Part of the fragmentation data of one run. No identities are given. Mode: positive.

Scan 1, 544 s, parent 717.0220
173.155 37
185.133 42
214.151 21
226.953 33
231.199 24
488.330 24
511.902 20
712.984 24
713.487 35
713.542 36
714.502 38
714.555 100
715.021 24
715.511 40

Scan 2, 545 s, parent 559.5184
129.984 10
158.962 10
215.058 10
218.951 9
261.106 10
282.278 10
287.200 10
291.194 11
321.165 10
467.310 11
495.364 9
536.458 9
550.835 10
559.520 100

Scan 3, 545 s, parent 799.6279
90.969 11
226.950 33
265.961 18
366.136 13
495.833 11
515.338 17
660.471 14
705.474 11
727.501 19
727.993 16
728.520 25
795.616 12
797.577 14
799.627 100

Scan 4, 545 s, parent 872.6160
226.952 30
301.135 8
352.032 10
362.927 21
469.924 9
537.915 8
566.889 9
615.420 9
838.581 11
868.673 11
869.641 26
870.620 14
870.666 17
872.609 100

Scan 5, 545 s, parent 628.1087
216.922 18
226.951 17
343.190 18
345.238 12
347.220 16
347.252 12
361.238 15
541.027 12
625.490 44
626.262 12
626.428 20
626.487 23
626.521 21
628.105 100

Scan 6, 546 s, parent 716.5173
115.112 35
173.149 95
185.134 33
214.159 41
226.953 61
231.197 31
232.203 39
417.245 28
430.257 33
561.399 32
712.480 35
712.562 36
713.552 100
714.549 60

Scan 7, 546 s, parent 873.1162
226.949 19
265.963 16
294.952 12
362.928 10
365.132 12
401.951 11
430.921 16
537.911 13
810.597 11
843.589 13
869.655 24
870.137 10
870.630 21
873.113 100

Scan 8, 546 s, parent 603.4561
129.987 30
226.953 34
265.142 18
265.965 26
301.177 21
305.178 35
319.187 51
347.219 100
348.223 61
365.128 35
495.279 23
535.427 18
601.461 30
603.458 40

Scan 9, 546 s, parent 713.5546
173.153 20
175.141 18
197.975 15
214.147 21
226.953 20
231.196 20
304.978 21
401.222 18
401.936 18
402.225 17
545.369 15
711.507 53
711.568 47
713.550 100

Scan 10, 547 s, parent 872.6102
226.952 26
265.962 11
333.953 11
362.925 22
365.131 15
430.911 16
469.917 9
613.395 9
810.616 7
869.613 15
869.654 16
870.623 15
870.644 18
872.609 100

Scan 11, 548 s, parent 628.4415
132.993 23
317.168 40
318.173 26
343.229 26
345.247 24
347.218 47
348.221 25
488.925 20
624.185 24
624.518 19
625.498 64
626.499 23
626.896 27
628.437 100

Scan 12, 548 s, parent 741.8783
129.987 36
156.996 24
191.099 26
197.966 24
226.951 88
265.960 100
469.902 46
485.288 62
486.289 28
713.092 26
719.494 27
738.600 31
738.751 25
739.540 38

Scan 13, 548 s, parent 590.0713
129.992 35
175.101 34
249.158 36
251.123 35
294.200 31
349.212 33
465.976 42
513.038 40
587.391 33
587.460 41
587.545 51
588.410 35
588.479 62
590.071 100

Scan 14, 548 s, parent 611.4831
129.986 11
169.049 11
170.957 11
226.957 10
279.231 11
327.196 12
329.195 25
388.849 11
500.900 13
560.775 11
574.734 11
608.466 11
609.407 17
611.481 100

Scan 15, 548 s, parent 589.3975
107.974 8
137.130 8
226.945 11
249.152 7
291.200 7
318.776 7
359.977 7
403.341 8
558.391 8
586.405 10
587.372 12
587.465 16
587.538 10
589.404 100

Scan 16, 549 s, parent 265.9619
194.090 43
195.970 39
197.973 63
201.041 60
209.114 60
219.857 40
221.851 29
222.180 45
247.122 60
249.142 100
263.247 59

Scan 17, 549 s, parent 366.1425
123.125 19
148.971 24
195.139 20
241.103 20
243.106 33
250.135 19
252.146 21
261.026 21
302.844 26
309.133 20
319.188 22
354.291 26
364.363 20
366.138 100

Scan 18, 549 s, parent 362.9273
90.978 31
105.041 31
158.959 82
219.135 34
226.948 100
243.105 37
252.070 42
259.739 45
303.159 31
317.173 37
320.102 32
320.191 35
360.254 32
361.266 58

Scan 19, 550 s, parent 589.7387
158.962 9
179.070 7
265.184 8
348.204 7
553.310 7
553.881 8
566.044 8
584.434 7
586.990 7
587.412 7
587.461 8
587.557 9
588.012 7
589.734 100

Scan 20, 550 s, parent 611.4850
155.069 13
233.177 12
236.989 11
267.157 15
329.212 21
523.346 10
552.365 12
589.402 16
589.739 20
590.077 12
590.451 15
609.449 12
609.487 18
611.482 100

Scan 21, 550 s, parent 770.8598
226.952 100
294.940 28
362.931 55
430.924 25
485.279 22
487.293 25
498.898 19
727.520 18
729.026 17
734.491 21
767.553 29
768.540 40
768.579 21
769.012 26

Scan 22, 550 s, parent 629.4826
158.964 24
191.031 33
195.095 20
226.948 21
263.058 21
317.172 100
333.195 20
559.370 35
608.080 23
623.421 20
626.500 33
627.485 52
627.969 26
629.474 95

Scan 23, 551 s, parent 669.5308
226.951 45
265.962 42
337.112 18
361.235 19
362.921 20
558.378 28
665.975 23
666.487 31
666.542 21
666.795 64
667.125 100
667.465 69
667.792 38
669.531 65

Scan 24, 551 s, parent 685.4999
126.943 6
129.987 6
158.959 8
317.851 5
347.189 7
401.229 100
402.229 14
403.238 19
431.276 9
668.110 6
681.504 8
682.532 12
683.537 7
685.498 31

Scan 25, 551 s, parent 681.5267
136.024 10
238.985 9
297.162 9
365.134 15
399.224 8
399.922 11
401.229 100
401.283 11
402.235 11
429.268 12
679.468 15
679.520 13
679.558 12
681.526 72

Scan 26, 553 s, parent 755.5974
175.040 12
226.953 24
304.994 12
365.132 14
430.914 13
614.871 12
689.540 11
711.364 16
719.463 11
720.477 19
728.511 11
751.567 17
753.557 36
755.595 100

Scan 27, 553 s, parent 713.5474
226.958 20
265.963 17
292.178 13
385.754 14
429.258 26
430.266 18
431.278 15
457.291 22
459.314 17
533.319 15
645.466 16
711.509 36
711.559 23
713.539 100

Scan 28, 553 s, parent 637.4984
158.963 30
226.950 100
265.967 26
283.260 14
294.936 16
308.225 14
311.288 19
320.109 15
362.921 20
401.932 17
568.431 15
634.494 21
635.508 41
637.500 54

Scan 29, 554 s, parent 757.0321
226.953 23
265.964 18
420.886 18
430.910 13
712.402 16
727.513 35
728.014 14
750.871 13
753.558 12
753.641 13
754.605 24
755.291 11
755.529 56
757.030 100

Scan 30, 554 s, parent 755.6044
99.050 14
158.969 25
177.099 14
226.957 29
431.288 18
483.342 14
485.350 14
498.340 14
525.356 15
725.002 16
752.530 17
752.591 21
753.582 22
755.596 100

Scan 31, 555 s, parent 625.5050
226.950 31
301.173 17
317.176 48
347.224 23
542.439 18
559.445 21
590.398 19
622.427 29
622.462 28
622.489 27
622.946 22
623.451 27
623.938 26
625.503 100

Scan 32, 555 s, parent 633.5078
158.965 30
226.951 100
227.950 12
317.173 10
318.174 14
318.202 15
347.215 10
362.923 18
430.917 14
589.744 14
630.466 13
630.963 14
631.486 46
633.509 35

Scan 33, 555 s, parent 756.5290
158.968 6
226.954 10
362.936 4
365.743 4
471.315 4
691.473 5
720.639 6
727.490 6
727.998 6
731.635 5
753.027 8
753.564 6
753.573 8
756.528 100

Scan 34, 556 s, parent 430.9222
129.991 7
158.909 8
158.962 100
161.125 9
192.030 7
226.953 94
227.948 8
227.968 9
311.341 7
312.335 8
361.262 9
390.252 10
409.134 8
429.329 20

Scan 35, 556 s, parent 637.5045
158.962 39
226.952 75
226.978 18
283.262 20
294.941 19
362.921 27
430.915 15
617.864 14
634.511 20
635.434 18
635.473 24
635.523 32
635.563 34
637.499 100

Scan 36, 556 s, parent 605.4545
129.989 16
226.951 50
265.964 27
319.188 23
333.949 12
347.222 100
348.220 12
365.145 10
401.929 19
575.504 10
577.266 11
602.117 10
602.445 13
603.461 78

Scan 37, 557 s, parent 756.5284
226.951 7
265.961 4
362.922 4
430.917 6
446.307 3
473.292 3
548.461 3
731.300 3
753.165 4
753.572 4
753.582 7
754.513 3
754.627 3
756.527 100

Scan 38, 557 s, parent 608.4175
129.988 11
197.973 17
226.953 17
255.111 14
265.962 11
287.196 11
371.259 11
589.146 15
589.737 14
605.465 22
605.514 11
606.423 16
606.458 21
608.421 100

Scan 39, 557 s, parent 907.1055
158.962 26
226.951 48
362.924 42
498.902 31
566.887 27
634.878 35
702.849 39
872.607 100
873.118 59
873.622 39
874.111 32
903.668 46
903.681 27
904.690 67

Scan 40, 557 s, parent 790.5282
158.962 22
191.182 20
226.950 31
265.956 26
755.437 21
756.525 100
757.030 66
757.113 19
757.534 46
758.023 23
758.070 23
787.567 31
788.562 31
788.620 34

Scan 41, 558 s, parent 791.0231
226.952 28
266.972 14
333.210 14
396.198 14
410.853 14
430.904 19
756.529 100
756.799 15
757.030 85
757.532 52
758.035 21
770.153 18
787.564 36
788.572 46

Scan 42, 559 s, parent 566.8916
123.048 11
158.964 38
217.048 13
226.953 100
251.123 10
265.960 16
280.846 10
295.940 10
362.928 23
430.900 14
535.417 10
563.430 19
564.418 14
564.882 12

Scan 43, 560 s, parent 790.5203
226.949 20
265.964 10
430.924 15
469.926 10
583.890 10
756.527 100
757.031 65
757.528 37
758.027 31
758.521 11
787.565 18
788.083 11
788.195 10
788.573 15

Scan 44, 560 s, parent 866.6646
117.094 27
226.948 68
258.968 26
265.962 53
294.938 32
354.101 26
430.934 75
456.836 30
469.933 31
566.887 32
581.400 30
863.605 31
864.630 40
866.665 100

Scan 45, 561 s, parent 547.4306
135.121 14
151.967 13
257.144 16
263.161 100
263.197 22
263.859 14
277.170 13
298.335 12
298.359 20
365.173 12
545.257 16
545.425 18
545.471 13
547.426 30

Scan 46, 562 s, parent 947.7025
158.963 21
226.952 100
265.960 94
362.926 38
401.931 22
469.922 22
792.634 29
806.051 21
827.599 19
943.713 41
944.438 21
944.640 19
945.711 53
947.691 95

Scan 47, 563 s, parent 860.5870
226.950 13
482.298 12
544.366 10
582.411 11
718.989 11
757.021 13
792.595 100
793.594 29
793.678 11
794.603 12
830.594 15
857.682 34
858.615 16
858.664 18

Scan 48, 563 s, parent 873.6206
120.075 6
226.951 14
265.961 9
362.924 9
362.959 6
365.142 6
430.921 10
615.400 7
702.882 7
756.520 7
869.650 11
870.628 14
871.629 12
873.617 100

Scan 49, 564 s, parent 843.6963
158.964 21
226.952 40
362.922 18
433.343 100
433.406 16
434.349 29
435.340 15
756.531 15
757.031 26
757.528 22
758.023 17
839.648 19
841.591 21
841.652 21

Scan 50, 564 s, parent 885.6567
158.961 35
226.952 17
304.966 17
347.186 15
485.279 14
603.405 15
609.388 18
631.419 29
632.422 16
666.431 15
744.539 15
882.655 30
883.680 50
885.661 100

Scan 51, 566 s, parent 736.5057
158.965 21
226.952 100
294.943 49
362.927 24
401.943 19
430.924 31
590.400 17
692.125 19
700.768 19
733.193 30
733.547 49
734.004 22
734.769 18
736.501 62

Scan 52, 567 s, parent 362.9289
80.000 31
80.112 38
158.963 100
159.965 32
188.240 32
226.951 71
227.764 34
228.984 36
243.102 35
331.212 33
343.177 34
361.186 31
361.234 79
361.265 74

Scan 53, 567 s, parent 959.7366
110.088 18
133.069 16
158.960 22
226.951 47
262.056 17
265.960 19
362.921 17
563.374 20
792.583 21
928.378 17
955.685 19
955.755 17
957.706 33
959.733 100

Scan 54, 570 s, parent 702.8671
138.070 10
158.964 49
158.999 9
167.938 10
173.788 10
226.953 100
266.122 11
291.014 11
362.926 25
365.139 14
499.893 10
505.274 10
659.475 11
700.512 11

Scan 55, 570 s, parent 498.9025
90.976 9
107.962 10
115.918 9
138.993 8
149.996 9
158.965 79
226.815 8
226.953 100
227.996 9
294.943 10
362.064 10
362.918 11
365.128 8
368.182 9

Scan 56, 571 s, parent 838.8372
128.003 6
157.880 7
158.964 27
186.135 6
226.951 100
227.955 9
255.012 6
362.929 22
430.916 14
469.293 7
710.500 6
752.969 7
803.460 8
835.564 8

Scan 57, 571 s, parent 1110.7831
86.915 18
226.951 100
265.968 22
294.941 25
362.925 71
363.954 20
430.912 59
484.045 17
498.906 19
550.358 17
566.887 24
634.885 20
705.890 21
722.449 19

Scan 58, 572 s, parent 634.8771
80.960 13
90.976 34
158.896 11
158.964 57
198.997 11
226.951 100
229.005 11
265.963 11
294.939 11
295.002 11
311.294 21
319.201 11
360.041 11
362.921 12

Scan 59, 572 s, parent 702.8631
135.040 7
158.964 42
197.972 8
226.951 100
294.936 8
362.929 24
363.921 7
365.144 8
366.899 7
393.227 7
401.224 9
541.839 8
632.450 7
666.471 7

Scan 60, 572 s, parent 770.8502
114.945 5
158.965 34
226.952 100
227.950 6
228.957 6
262.257 9
293.031 6
308.169 6
362.923 10
430.913 10
431.054 5
455.294 6
498.896 7
602.922 6

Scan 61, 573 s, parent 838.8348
152.168 6
158.965 30
226.951 100
265.950 9
362.926 31
430.911 31
437.192 9
498.910 8
566.897 6
748.989 6
772.584 6
773.534 6
807.572 7
835.576 8

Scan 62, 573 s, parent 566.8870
86.968 10
90.975 16
102.924 10
144.929 12
158.919 9
158.963 100
216.088 11
226.951 58
227.959 16
283.294 9
289.171 10
301.238 11
310.315 20
435.986 9

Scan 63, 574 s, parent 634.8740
90.979 9
124.143 9
158.965 33
226.952 100
227.954 9
243.948 11
275.866 8
286.997 9
298.988 10
362.911 8
366.146 8
375.246 8
589.387 8
601.489 8

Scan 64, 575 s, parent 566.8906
50.997 8
90.979 8
90.992 7
102.995 8
158.965 51
160.972 9
162.941 8
226.952 100
227.961 8
294.939 9
310.384 9
330.117 7
362.923 11
563.480 8

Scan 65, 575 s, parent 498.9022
90.975 18
137.888 9
144.934 8
158.931 9
158.965 57
184.885 8
184.905 17
198.992 8
226.950 100
228.951 9
343.256 8
384.253 9
427.241 10
497.268 9

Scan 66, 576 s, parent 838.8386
85.924 3
90.922 3
90.976 6
158.965 57
159.964 4
191.818 3
226.952 100
227.952 6
283.160 3
294.936 3
362.928 30
430.912 19
498.899 6
838.833 3

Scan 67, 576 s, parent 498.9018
90.975 10
140.983 13
141.910 10
157.156 11
158.963 92
162.945 9
184.894 11
201.217 10
226.951 100
227.962 12
230.932 9
252.883 12
254.898 13
424.172 10

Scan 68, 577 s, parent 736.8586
158.962 35
226.951 100
264.929 7
294.939 9
333.950 8
351.725 7
362.925 49
363.927 9
430.913 55
431.910 7
469.926 7
498.907 30
634.872 11
702.864 10

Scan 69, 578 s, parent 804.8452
158.962 23
226.952 100
227.954 9
265.960 11
294.937 13
362.924 60
430.915 48
431.914 7
498.896 24
566.887 31
566.944 8
634.884 21
702.866 13
770.849 11

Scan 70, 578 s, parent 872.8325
158.964 17
226.952 100
294.937 14
362.926 40
363.936 6
430.912 33
431.910 7
498.902 22
499.898 7
566.888 18
634.881 13
702.858 14
770.851 17
838.841 8

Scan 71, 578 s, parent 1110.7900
158.966 27
226.950 100
362.926 22
430.912 59
431.918 9
498.905 24
566.886 20
634.871 25
702.859 31
770.857 17
838.837 21
906.819 21
1042.777 13
1110.775 14

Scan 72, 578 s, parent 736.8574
158.962 17
226.952 100
228.951 4
294.941 10
362.925 34
364.927 4
406.760 4
430.913 40
498.901 10
499.895 4
566.887 5
567.901 4
634.876 10
702.852 10

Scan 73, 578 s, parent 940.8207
158.962 16
226.951 100
227.958 16
294.932 17
362.925 62
363.932 15
430.914 53
498.902 25
566.888 13
634.875 24
635.874 10
702.863 30
770.850 16
838.829 16

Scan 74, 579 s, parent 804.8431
158.966 24
226.952 100
294.933 12
337.108 10
362.926 71
430.914 55
431.906 9
498.897 19
566.884 20
634.877 31
702.856 28
770.858 20
801.554 8
802.601 9

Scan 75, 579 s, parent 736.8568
158.963 37
191.069 8
226.952 100
227.955 8
294.934 19
302.353 8
362.924 50
382.122 8
430.912 48
431.919 20
566.880 10
668.439 8
702.860 10
734.621 8

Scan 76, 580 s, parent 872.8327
158.967 43
226.951 92
283.020 15
362.928 43
430.914 100
451.239 16
498.899 44
515.302 17
566.881 22
634.860 27
702.853 36
770.852 34
808.709 15
817.600 15

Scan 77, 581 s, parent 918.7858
180.163 47
217.784 40
226.952 100
242.912 44
288.926 64
306.893 43
308.897 49
442.881 40
444.854 67
510.852 65
541.295 50
645.839 44
646.823 90
852.266 41

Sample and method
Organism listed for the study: Homo sapiens
Instrument: maXis
Study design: Swab samples were collected from a laptop surface and analysed by LC-MS/MS to profile surface chemistry.
Preparation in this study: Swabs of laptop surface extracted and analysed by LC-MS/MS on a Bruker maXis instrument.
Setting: laptop surface
Material: laptop surface swab
Project: laptop v3
MassIVE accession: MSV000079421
